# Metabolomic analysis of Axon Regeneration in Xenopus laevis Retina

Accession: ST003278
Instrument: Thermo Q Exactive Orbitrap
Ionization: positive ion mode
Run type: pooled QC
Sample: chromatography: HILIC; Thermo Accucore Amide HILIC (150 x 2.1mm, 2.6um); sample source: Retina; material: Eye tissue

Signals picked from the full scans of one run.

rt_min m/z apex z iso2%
3.54 210.1482 8.4e5 1 -
3.54 104.1071 4.9e5 - -
3.54 126.1275 4.1e5 - -
3.54 136.1117 4.1e5 - -
3.54 146.1171 3.5e5 - -
3.54 155.1174 2.5e5 - -
3.54 526.2734 1.9e5 - -
3.54 448.3405 1.5e5 - -
3.54 216.1952 1.4e5 - -
3.54 554.3222 1.2e5 1 -
3.54 472.3406 1.1e5 - -
3.54 504.2973 1.0e5 - -
3.54 282.3145 9.5e4 - -
3.55 501.2787 6.2e5 - -
3.55 426.3561 3.8e5 1 -
3.55 184.0727 2.8e5 - -
3.55 400.3408 1.4e5 - -
3.55 385.3775 1.1e5 - -
3.57 526.3105 1.9e5 - -
3.59 568.3191 2.1e5 - -
3.61 568.3576 2.7e5 - -
3.61 478.2911 2.5e5 - -
3.61 171.1486 1.7e5 - -
3.61 81.3937 9.9e4 - -
3.62 83.0595 1.0e6 - -
3.62 880.5091 9.7e5 1 -
3.62 528.3068 7.3e5 1 -
3.62 480.3067 6.7e5 1 -
3.62 504.3067 1.6e5 - -
3.62 124.1119 1.5e5 - -
3.62 252.1433 1.2e5 - -
3.62 94.0528 1.2e5 - -
3.62 909.5434 1.2e5 1 -
3.62 550.3250 1.2e5 - -
3.64 146.1171 2.6e5 - -
3.64 144.1379 1.8e5 - -
3.64 989.6522 1.3e5 - -
3.64 153.1382 1.2e5 - -
3.66 83.0685 1.7e5 - -
3.66 522.3711 1.0e5 - -
3.68 118.1225 8.1e5 - -
3.68 908.5404 1.7e5 - -
3.68 67.0296 1.5e5 - -
3.68 522.3325 1.3e5 - -
3.68 550.3846 1.1e5 - -
3.68 566.3218 1.1e5 - -
3.69 184.0726 9.0e5 - -
3.69 454.2911 2.4e5 - -
3.69 526.3116 1.4e5 - -
3.71 97.0762 4.1e5 - -
3.71 83.0678 1.8e5 - -
3.71 590.3197 1.4e5 1 -
3.71 789.3981 1.0e5 - -
3.73 84.0577 8.0e5 - -
3.73 80.0499 3.4e5 - -
3.73 184.0700 1.3e5 - -
3.73 572.3692 1.3e5 - -
3.73 549.3723 1.0e5 - -
3.75 556.3377 1.1e5 - -
3.78 703.5724 2.4e5 1 -
3.78 83.0687 1.1e5 - -
3.80 546.3534 9.7e5 1 -
3.80 524.3694 6.9e5 1 -
3.80 508.3379 4.8e5 1 -
3.80 518.3223 4.6e5 - -
3.80 492.3066 3.8e5 1 22
3.80 482.3224 2.5e5 1 -
3.80 548.3691 2.4e5 - -
3.80 516.3064 1.7e5 1 -
3.80 77.0714 1.7e5 - -
3.80 452.2755 1.6e5 - -
3.80 142.0827 1.6e5 - -
3.80 510.3536 1.3e5 - -
3.80 460.2077 1.3e5 - -
3.80 380.1454 1.0e5 - -
3.83 82.0485 6.3e5 - -
3.87 504.3436 1.3e5 - -
3.87 522.3340 1.2e5 - -
3.87 466.2912 9.9e4 - -
3.87 476.2391 9.7e4 - -
3.89 153.0533 1.2e5 - -
3.90 584.3325 1.1e5 - -
3.92 84.0578 8.4e5 - -
3.92 124.0966 1.9e5 - -
3.92 134.0808 1.9e5 - -
3.92 98.0966 1.5e5 - -
3.92 168.1225 1.4e5 - -
3.94 500.2389 2.1e5 - -
3.94 197.1139 2.0e5 - -
3.94 159.1123 1.4e5 - -
3.94 158.1171 1.4e5 - -
3.94 345.3099 9.7e4 - -
3.94 436.2079 9.5e4 - -
3.96 542.2861 7.4e5 1 -
3.96 184.0727 6.2e5 - -
3.96 422.1922 5.4e5 1 -
3.96 468.3068 5.4e5 1 -
3.96 502.2546 5.2e5 - -
3.96 462.2233 5.2e5 1 -
3.96 382.1611 3.6e5 1 -
3.96 143.1175 2.0e5 - -
3.96 193.0827 1.9e5 - -
3.96 519.3257 1.4e5 - -
3.96 169.0827 1.2e5 - -
3.96 420.1766 9.8e4 - -
3.97 83.0589 3.7e5 - -
3.99 269.0870 6.7e5 - -
3.99 164.0913 2.3e5 - -
3.99 127.0864 1.3e5 - -
3.99 315.2631 9.7e4 - -
4.01 79.0295 1.9e5 - -
4.01 104.0707 1.4e5 - -
4.06 246.2055 9.2e5 1 -
4.06 580.4065 4.8e5 1 -
4.06 295.1278 4.6e5 - -
4.06 412.2079 3.5e5 - -
4.06 342.1300 2.1e5 - -
4.06 503.2580 1.6e5 - -
4.06 167.1174 1.5e5 - -
4.06 340.1143 1.2e5 - -
4.06 317.2787 1.2e5 - -
4.08 100.0871 8.6e5 - -
4.08 119.1259 6.1e5 - -
4.08 83.0690 1.5e5 - -
4.08 602.3909 1.0e5 - -
4.08 284.2057 9.5e4 - -
4.09 626.3907 1.0e6 1 -
4.09 250.2004 4.3e5 - -
4.09 296.2089 3.2e5 - -
4.09 554.3911 2.7e5 1 -
4.09 552.3751 2.5e5 1 -
4.09 572.2966 1.4e5 1 -
4.09 600.3751 1.1e5 - -
4.11 322.2398 2.7e5 - -
4.11 170.1282 2.3e5 - -
4.15 84.0578 7.0e5 - -
4.15 206.1017 1.3e5 - -
4.15 90.0553 9.8e4 - -
4.18 72.0813 8.6e5 1 -
4.18 91.1135 8.1e5 - -
4.18 222.1692 6.5e5 - -
4.18 80.0499 6.0e5 - -
4.18 94.0654 5.6e5 - -
4.18 232.1148 4.0e5 - -
4.18 96.0558 3.4e5 - -
4.18 100.0395 2.6e5 - -
4.18 233.1739 1.7e5 - -
4.20 156.1379 1.8e5 - -
4.20 119.1444 1.1e5 - -
4.22 114.0913 1.2e5 - -
4.23 427.2444 1.9e5 - -
4.25 254.1589 5.9e5 1 -
4.25 155.0867 5.1e5 - -
4.25 422.1923 4.2e5 - -
4.25 382.1612 2.7e5 - -
4.25 118.0862 2.1e5 - -
4.25 99.0919 1.8e5 - -
4.25 89.0794 1.6e5 - -
4.25 224.1750 1.4e5 - -
4.25 130.0860 1.2e5 - -
4.25 123.0915 1.2e5 - -
4.25 432.2790 1.1e5 - -
4.27 100.0871 1.2e6 1 -
4.27 86.0968 1.2e6 1 -
4.27 129.1020 9.5e5 1 -
4.27 332.3299 6.0e5 1 -
4.27 256.2990 5.7e5 1 -
4.27 298.3094 4.7e5 1 -
4.27 146.1171 4.7e5 - -
4.27 304.2988 4.7e5 1 -
4.27 117.1134 4.4e5 - -
4.27 542.2860 3.7e5 - -
4.27 462.2235 3.7e5 - -
4.27 760.5828 3.2e5 - -
4.27 300.3250 2.3e5 1 -
4.27 182.1283 2.3e5 - -
4.27 318.2911 2.0e5 1 29
4.27 160.1327 1.9e5 - -
4.27 88.1124 1.6e5 - -
4.27 130.1224 1.6e5 - -
4.27 360.3612 1.5e5 - -
4.27 576.4087 1.5e5 - -
4.30 101.0711 4.0e5 - -
4.30 112.0757 1.4e5 - -
4.30 70.0656 1.2e5 - -
4.30 83.0686 1.2e5 - -
4.32 74.0605 4.2e5 - -
4.32 134.0808 3.0e5 - -
4.32 82.0655 2.9e5 - -
4.32 178.1068 2.6e5 - -
4.32 87.0556 2.3e5 - -
4.32 206.1017 2.1e5 - -
4.32 132.0805 1.7e5 - -
4.32 176.0912 1.2e5 - -
4.36 337.1451 1.2e6 1 -
4.36 521.3334 7.1e5 1 34
4.36 114.1107 6.0e5 - -
4.36 485.3568 5.7e5 1 -
4.36 141.1018 4.0e5 - -
4.36 131.0812 3.6e5 - -
